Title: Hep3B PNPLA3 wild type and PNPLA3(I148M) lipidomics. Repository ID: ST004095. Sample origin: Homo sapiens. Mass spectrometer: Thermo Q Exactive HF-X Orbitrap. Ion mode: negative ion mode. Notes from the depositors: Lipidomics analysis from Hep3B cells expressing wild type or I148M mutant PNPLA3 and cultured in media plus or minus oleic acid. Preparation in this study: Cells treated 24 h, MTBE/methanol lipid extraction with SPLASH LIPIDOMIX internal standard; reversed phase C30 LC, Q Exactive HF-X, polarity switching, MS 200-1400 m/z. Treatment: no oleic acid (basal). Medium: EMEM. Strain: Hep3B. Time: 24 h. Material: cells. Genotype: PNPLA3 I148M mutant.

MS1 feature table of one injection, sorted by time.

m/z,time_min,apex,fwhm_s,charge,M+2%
860.4972,13.61,4.2e4,9,-,-
1581.1652,13.61,3.7e4,5,-,-
762.5660,13.63,3.1e5,20,1,-
904.5303,13.63,2.4e5,7,1,24
887.5831,13.63,1.6e5,22,-,-
972.5182,13.63,1.1e5,8,1,-
759.5714,13.63,6.9e4,17,-,-
768.1623,13.63,5.6e4,6,-,-
955.5692,13.63,4.6e4,27,-,-
285.2072,13.63,4.0e4,63,-,-
920.5032,13.63,3.8e4,7,1,-
798.5275,13.64,2.3e5,11,1,-
789.5840,13.64,1.1e5,15,-,-
966.5006,13.64,7.3e4,9,1,-
1538.1171,13.64,5.3e4,5,1,-
1034.4877,13.64,4.8e4,6,-,-
227.0923,13.64,4.8e4,51,-,-
1543.1470,13.64,3.8e4,8,-,-
948.5495,13.66,4.7e4,22,-,-
1004.6899,13.67,5.3e4,7,-,-
1022.5533,13.67,4.3e4,26,-,-
846.6149,13.68,2.6e5,18,-,-
954.5681,13.68,9.8e4,25,-,-
992.5831,13.68,7.4e4,22,1,-
950.6093,13.68,6.1e4,17,-,-
894.6241,13.68,5.3e4,23,1,-
886.5807,13.70,3.2e5,25,-,-
808.5763,13.70,7.0e4,7,-,-
986.5642,13.70,3.6e4,15,-,-
788.5826,13.72,3.0e5,20,-,-
924.5952,13.72,2.3e5,20,1,18
903.5994,13.72,1.2e5,6,1,-
888.5826,13.72,5.1e4,27,-,-
1261.8145,13.73,3.3e5,6,1,31
884.6304,13.73,1.5e5,19,-,-
1367.8408,13.73,1.1e5,6,1,45
1133.7039,13.73,7.6e4,12,-,-
793.5801,13.76,2.8e5,13,-,-
886.5205,13.76,5.1e4,8,1,-
629.4434,13.76,4.9e4,46,-,-
1040.6564,13.76,3.7e4,7,-,-
818.5354,13.78,1.2e5,7,1,-
1180.7587,13.78,1.0e5,7,1,30
795.6338,13.78,7.7e4,10,1,-
843.6474,13.78,3.9e4,21,-,-
1399.8652,13.79,4.5e4,7,1,-
1134.7067,13.79,4.5e4,13,-,-
1248.3097,13.79,4.2e4,9,-,-
891.6815,13.79,4.1e4,11,-,-
1014.7105,13.81,2.4e5,7,1,27
838.5976,13.81,1.6e5,18,1,-
1480.8894,13.81,1.5e5,6,1,45
407.1687,13.81,7.4e4,35,-,-
1104.7414,13.81,3.9e4,6,-,-
956.6130,13.81,3.9e4,5,-,-
1076.8879,13.81,3.6e4,11,-,-
962.6785,13.82,1.2e5,7,1,-
594.5471,13.82,8.2e4,6,1,-
662.5349,13.82,5.5e4,6,-,-
916.5301,13.82,5.0e4,8,-,-
812.6255,13.82,3.8e4,6,-,-
1438.8784,13.84,3.4e5,6,1,38
848.5429,13.84,1.5e5,7,1,-
816.6214,13.84,1.1e5,7,1,-
703.5482,13.84,4.6e4,16,-,-
749.5004,13.84,4.6e4,8,-,-
600.5131,13.85,3.4e5,7,1,33
564.5359,13.85,3.3e5,7,1,-
627.5320,13.85,3.3e5,7,1,8
840.5753,13.85,2.4e5,13,1,-
866.5896,13.85,1.7e5,13,1,-
868.6066,13.85,1.3e5,21,1,-
1218.7339,13.85,8.9e4,6,1,-
724.5206,13.85,5.7e4,7,1,-
1249.3090,13.85,5.5e4,10,-,-
1247.3090,13.85,4.7e4,7,-,-
1105.7467,13.85,4.1e4,6,-,-
242.9946,13.85,3.8e4,33,-,-
636.5582,13.88,4.5e4,8,1,-
888.6779,13.88,4.2e4,7,-,-
1277.8099,13.90,2.4e5,7,1,36
549.2976,13.90,4.3e4,27,-,-
250.9645,13.93,5.5e4,64,-,-
452.9230,13.93,4.0e4,35,-,-
1227.7393,13.94,3.8e4,8,1,-
1050.6772,13.96,1.8e5,8,1,33
299.9191,13.96,1.5e5,42,-,-
1303.7867,13.96,9.9e4,6,1,-
219.8783,13.96,5.3e4,22,-,-
294.9521,13.96,4.8e4,33,-,-
204.9400,13.96,4.5e4,40,-,-
446.9057,13.96,4.1e4,33,-,-
221.8785,13.96,3.9e4,29,-,-
234.9293,13.96,3.9e4,61,-,-
384.9354,13.98,1.9e5,27,-,-
300.0965,13.98,1.3e5,37,1,-
232.9864,13.98,1.1e5,27,-,-
1341.8257,13.98,6.8e4,9,1,36
378.9185,13.98,6.7e4,33,-,-
220.8772,13.98,6.1e4,22,-,-
624.5579,13.98,4.2e4,7,1,-
212.9645,13.98,4.2e4,29,-,-
822.6478,13.98,4.2e4,9,1,-
275.0764,13.98,4.1e4,37,-,-
348.9542,13.98,3.7e4,25,-,-
764.5812,13.99,2.8e5,25,-,-
271.0160,13.99,2.2e5,25,-,-
329.0326,13.99,1.9e5,58,-,-
228.9055,13.99,1.4e5,16,-,-
222.8779,13.99,9.5e4,28,-,-
692.5457,13.99,6.3e4,7,1,-
868.6531,14.01,1.7e5,8,1,16
212.9105,14.01,8.4e4,27,-,-
216.8793,14.01,5.5e4,30,-,-
314.1123,14.01,4.8e4,30,-,-
430.0690,14.01,4.8e4,37,-,-
929.6139,14.01,3.9e4,7,-,-
936.6410,14.01,3.8e4,5,-,-
904.6196,14.02,1.6e5,7,1,-
514.8931,14.02,3.8e4,29,-,-
988.6947,14.04,2.3e5,7,1,25
249.9636,14.05,2.4e5,63,-,-
753.5771,14.05,1.6e5,14,1,19
930.5472,14.05,1.2e5,7,1,21
765.5854,14.05,1.2e5,27,1,15
1159.7196,14.05,1.0e5,11,1,35
792.6079,14.05,7.0e4,17,-,-
715.6132,14.05,6.8e4,23,1,-
924.5302,14.05,6.5e4,7,1,-
862.6613,14.05,5.3e4,6,-,-
1066.5199,14.05,3.9e4,6,-,-
520.9103,14.05,3.6e4,26,-,-
662.5734,14.07,2.1e5,7,1,-
730.5643,14.07,2.0e5,7,1,-
777.6343,14.07,2.0e5,83,-,-
685.5897,14.07,1.4e5,17,-,-
859.5837,14.07,1.2e5,18,1,28
998.5333,14.07,6.1e4,7,1,-
1066.6731,14.07,5.5e4,6,1,-
657.4750,14.07,5.3e4,38,-,-
992.5163,14.07,4.9e4,7,-,-
1126.7480,14.07,4.4e4,7,-,-
714.5442,14.07,4.2e4,11,-,-
685.5062,14.07,3.8e4,20,-,-
845.5946,14.08,2.0e5,5,-,-
726.5456,14.08,7.2e4,11,-,-
736.5852,14.08,7.1e4,38,-,-
1075.8854,14.10,4.4e4,17,1,-
665.6207,14.10,4.3e4,7,-,-
853.5284,14.10,3.8e4,8,-,-
891.5969,14.11,2.3e5,7,1,18
898.5147,14.11,1.3e5,7,1,-
972.5183,14.11,1.1e5,7,1,-
1465.8359,14.11,6.9e4,5,1,45
224.8800,14.11,4.5e4,20,-,-
852.5200,14.11,4.3e4,8,-,-
210.9688,14.11,3.9e4,30,-,-
1017.8381,14.11,3.6e4,31,1,-
768.1574,14.11,3.6e4,5,-,-
904.5309,14.13,2.2e5,7,1,-
763.6045,14.13,1.3e5,21,-,-
737.5807,14.13,7.2e4,15,1,-
966.5012,14.13,7.0e4,7,1,-
1097.8607,14.13,6.7e4,19,-,-
719.5864,14.13,6.3e4,33,-,-
1044.8574,14.13,6.1e4,11,1,-
1040.5050,14.13,5.3e4,7,1,-
774.8024,14.13,3.6e4,6,-,-
1164.7626,14.14,2.9e5,7,1,32
1095.8534,14.14,2.0e5,20,-,-
673.4818,14.14,1.5e5,178,-,-
1351.8451,14.14,1.4e5,7,1,42
865.5794,14.14,1.2e5,7,-,-
742.6319,14.14,7.8e4,39,-,-
882.5416,14.14,5.8e4,7,1,-
1034.4887,14.14,5.0e4,7,-,-
211.0972,14.14,4.1e4,64,-,-
1024.6615,14.16,3.1e5,7,1,24
1464.8946,14.16,8.8e4,6,1,-
686.5931,14.16,6.5e4,16,-,-
626.5285,14.17,1.4e5,6,1,32
653.5480,14.17,1.3e5,6,1,-
750.5310,14.17,8.2e4,17,-,-
241.9961,14.17,7.8e4,66,-,-
932.6393,14.17,4.1e4,13,1,-
590.5519,14.19,1.1e5,7,1,-
1196.7882,14.19,9.3e4,6,1,-
991.6577,14.19,8.2e4,7,1,-
297.0591,14.19,3.7e4,36,-,-
845.6113,14.21,1.7e5,13,-,-
897.6326,14.21,1.5e5,14,-,-
846.6022,14.21,1.2e5,14,1,-
264.9344,14.21,8.3e4,69,-,-
868.6531,14.21,4.2e4,6,-,-
826.6412,14.22,2.0e5,9,1,18
1367.8407,14.22,8.2e4,6,1,-
885.6316,14.22,4.3e4,8,-,-
207.0883,14.24,6.8e4,80,-,-
1468.8885,14.24,5.6e4,7,1,-
676.5562,14.24,4.6e4,5,-,-
782.5709,14.25,1.8e5,10,-,-
898.6349,14.25,9.8e4,12,-,-
956.5623,14.25,7.8e4,6,-,-
648.4695,14.25,5.4e4,33,-,-
886.5605,14.25,5.2e4,5,-,-
1033.6265,14.25,5.0e4,5,-,-
888.5740,14.26,2.4e5,8,1,20
840.6133,14.26,1.9e5,16,1,-
769.6239,14.26,9.2e4,13,-,-
916.6092,14.26,5.4e4,5,-,-
784.5788,14.26,4.0e4,5,-,-
870.6223,14.28,9.1e4,52,-,-
939.6060,14.28,8.0e4,13,1,-
333.0953,14.28,3.7e4,20,-,-
871.6166,14.30,3.1e5,21,1,16
1261.8135,14.30,1.2e5,7,1,51
496.4819,14.30,7.0e4,12,-,-
743.6052,14.31,1.8e5,20,-,-
868.6124,14.31,1.5e5,10,-,-
906.6227,14.31,8.9e4,11,1,-
866.6286,14.31,8.2e4,16,1,-
786.5274,14.33,1.7e5,7,-,-
688.5887,14.33,1.5e5,4,-,-
1265.8091,14.33,1.4e5,8,1,-
906.5461,14.33,1.1e5,6,1,-
754.6214,14.33,9.5e4,7,1,-
294.1793,14.33,6.9e4,22,-,-
674.4849,14.33,6.7e4,93,-,-
555.4983,14.33,4.6e4,20,-,-
942.5673,14.34,1.2e5,12,1,-
473.2826,14.34,1.1e5,20,-,-
956.6117,14.34,7.7e4,3,-,-
359.0711,14.34,5.3e4,5,-,-
1031.5559,14.34,5.0e4,7,-,-
795.6366,14.35,2.8e5,19,1,-
861.6328,14.35,1.9e5,19,-,-
244.9852,14.35,1.3e5,521,-,-
1007.8981,14.35,7.9e4,16,-,-
934.6541,14.35,6.7e4,18,-,-
970.5890,14.35,6.3e4,9,-,-
1618.2562,14.35,6.0e4,4,-,-
797.5654,14.35,5.1e4,4,-,-
926.6109,14.37,3.3e5,21,-,-
481.3324,14.37,1.3e5,22,-,-
936.5496,14.37,7.2e4,11,-,-
890.5617,14.37,6.7e4,4,-,-
850.6014,14.37,6.0e4,11,-,-
767.6077,14.37,5.8e4,4,-,-
539.5047,14.37,5.0e4,14,-,-
875.5814,14.38,2.8e5,18,1,-
818.5917,14.38,2.7e5,21,1,-
1138.7465,14.38,1.7e5,11,1,-
1594.1994,14.38,9.2e4,12,-,-
928.6172,14.38,8.9e4,6,-,-
985.6179,14.38,7.4e4,13,-,-
744.4936,14.40,1.9e5,3,-,-
799.6095,14.40,1.6e5,46,-,-
1507.1492,14.40,1.5e5,10,-,-
832.5336,14.40,1.4e5,7,-,-
214.3993,14.40,1.4e5,10,-,-
1596.2035,14.40,7.5e4,10,-,-
727.6483,14.40,7.0e4,18,-,-
824.5827,14.40,6.8e4,26,-,-
926.5250,14.40,6.8e4,10,-,-
302.8281,14.40,6.3e4,24,-,-
455.4108,14.40,6.2e4,24,-,-
900.5397,14.40,5.4e4,9,-,-
874.5134,14.41,3.5e5,8,1,-
1490.1176,14.41,2.6e5,6,1,60
836.6183,14.41,1.9e5,17,-,-
942.5003,14.41,1.4e5,7,-,-
1558.1783,14.41,1.3e5,10,1,61
1555.2149,14.41,9.6e4,7,1,-
1643.2674,14.41,8.5e4,12,-,-
812.5841,14.41,8.0e4,17,-,-
236.1052,14.41,8.0e4,17,-,-
221.1544,14.41,7.3e4,28,-,-
815.5597,14.41,6.6e4,11,-,-
810.6040,14.41,5.8e4,8,-,-
242.1760,14.41,5.1e4,12,-,-
858.5447,14.43,1.5e5,11,-,-
828.5167,14.43,1.3e5,9,1,-
948.5180,14.43,1.2e5,11,1,-
1601.1507,14.43,1.1e5,7,-,-
750.5096,14.43,1.1e5,5,-,-
1512.0976,14.43,1.0e5,5,-,-
1097.8609,14.43,9.0e4,26,-,-
994.5962,14.43,8.3e4,19,-,-
482.3356,14.43,5.8e4,15,-,-
1016.5064,14.43,5.7e4,13,-,-
650.5169,14.43,4.2e4,37,-,-
927.6140,14.44,2.2e5,17,-,-
920.6442,14.44,1.7e5,7,1,-
1506.1487,14.44,1.6e5,7,-,-
738.6717,14.44,1.2e5,9,-,-
1595.2019,14.44,1.1e5,10,-,-
710.6502,14.44,9.8e4,20,-,-
946.5868,14.44,9.1e4,19,-,-
751.5288,14.44,7.1e4,10,-,-
739.6608,14.44,5.3e4,7,-,-
773.5876,14.46,3.1e5,19,1,-
917.6151,14.46,1.8e5,6,-,-
214.4035,14.46,1.4e5,12,-,-
1620.2151,14.46,1.4e5,16,1,-
612.5581,14.46,1.3e5,6,-,-
925.6532,14.46,8.0e4,20,-,-
825.6484,14.46,7.7e4,19,-,-
297.1622,14.46,7.5e4,20,-,-
839.6550,14.46,6.5e4,20,-,-
208.1519,14.46,6.4e4,20,-,-
271.2280,14.46,6.3e4,20,-,-
208.1573,14.46,6.0e4,20,-,-
1644.2709,14.46,5.6e4,19,-,-
678.5486,14.47,2.8e5,21,1,27
888.5737,14.47,1.7e5,9,-,-
694.5994,14.47,1.1e5,5,-,-
1449.8418,14.47,9.7e4,8,1,-
1335.8543,14.47,7.9e4,9,1,-
902.6015,14.49,2.7e5,21,1,-
815.6042,14.49,2.5e5,45,-,-
1095.8531,14.49,2.1e5,43,-,-
832.6825,14.49,1.5e5,17,-,-
916.5687,14.49,1.1e5,17,-,-
991.6352,14.49,8.0e4,28,-,-
832.5153,14.50,1.8e5,23,-,-
829.5972,14.50,7.4e4,17,-,-
629.4432,14.50,4.5e4,34,-,-
208.4029,14.50,3.9e4,13,-,-
1262.7598,14.52,1.3e5,7,1,-
206.9722,14.52,1.3e5,277,-,-
849.5982,14.52,1.2e5,23,-,-
1622.2217,14.52,1.2e5,14,-,-
832.5333,14.52,1.1e5,13,2,-
1688.2023,14.52,5.4e4,8,-,-
834.0458,14.52,4.0e4,11,-,-
890.5946,14.53,2.3e5,11,1,-
962.5659,14.53,2.0e5,24,1,20
1148.7675,14.53,1.4e5,5,1,39
329.2333,14.53,4.2e4,23,-,-
212.9988,14.53,4.2e4,6,-,-
688.5891,14.55,2.1e5,9,1,-
1030.5531,14.55,1.1e5,23,1,-
511.4732,14.55,7.2e4,69,-,-
1098.5395,14.55,6.8e4,16,-,-
789.5481,14.55,5.9e4,25,-,-
1166.5259,14.55,4.4e4,22,-,-
846.6010,14.56,2.6e5,8,1,-
756.5777,14.56,1.4e5,6,1,-
611.5635,14.56,9.7e4,19,-,-
810.5296,14.56,6.3e4,42,-,-
760.5143,14.56,5.5e4,24,-,-
855.5882,14.56,4.3e4,11,-,-
581.1379,14.56,3.8e4,8,-,-
1036.5697,14.58,1.4e5,18,1,-
832.1508,14.58,6.6e4,10,-,-
918.6395,14.58,5.0e4,12,-,-
727.6004,14.58,4.5e4,22,-,-
791.5647,14.58,3.9e4,9,-,-
732.5557,14.59,9.9e4,18,1,-
1014.5771,14.59,5.0e4,9,-,-
462.3226,14.59,4.1e4,14,-,-
892.6050,14.61,1.0e5,11,-,-
780.6377,14.61,6.2e4,8,-,-
708.6144,14.61,5.2e4,5,-,-
751.5313,14.61,5.0e4,15,-,-
764.5594,14.62,1.5e5,6,1,-
781.6413,14.62,5.0e4,5,-,-
776.6027,14.62,5.0e4,5,-,-
1617.2494,14.62,4.9e4,12,-,-
645.4492,14.62,4.5e4,48,-,-
898.5838,14.62,3.7e4,9,-,-
1096.8566,14.64,1.5e5,42,-,-
811.5812,14.64,1.0e5,27,-,-
778.6365,14.64,9.8e4,42,-,-
1452.8943,14.64,7.6e4,9,1,-
816.6123,14.64,7.5e4,17,1,-
750.5873,14.64,4.8e4,4,-,-
1164.7630,14.65,1.9e5,7,1,31
930.5464,14.65,8.8e4,6,1,-
207.0883,14.65,7.2e4,25,-,-
650.5728,14.65,6.9e4,7,-,-
924.5286,14.65,6.7e4,7,-,-
668.5842,14.65,6.7e4,6,-,-
1582.1756,14.65,3.9e4,8,1,-
894.6294,14.67,1.9e5,7,1,26
736.5727,14.67,1.1e5,5,1,-
1076.8889,14.67,3.6e4,13,-,-
897.6322,14.68,3.3e5,17,1,17
1397.8509,14.68,1.1e5,6,1,35
718.5626,14.68,7.7e4,6,-,-
1310.8392,14.68,7.4e4,13,-,-
1322.3283,14.68,5.6e4,8,1,66
803.5644,14.68,5.2e4,15,-,-
699.4961,14.68,4.1e4,27,-,-
667.5137,14.68,3.6e4,21,-,-
1423.8281,14.70,1.4e5,7,1,36
832.1766,14.70,4.2e4,8,-,-
839.6159,14.70,3.7e4,24,-,-
769.6215,14.71,1.6e5,16,1,21
965.6198,14.71,9.7e4,15,1,-
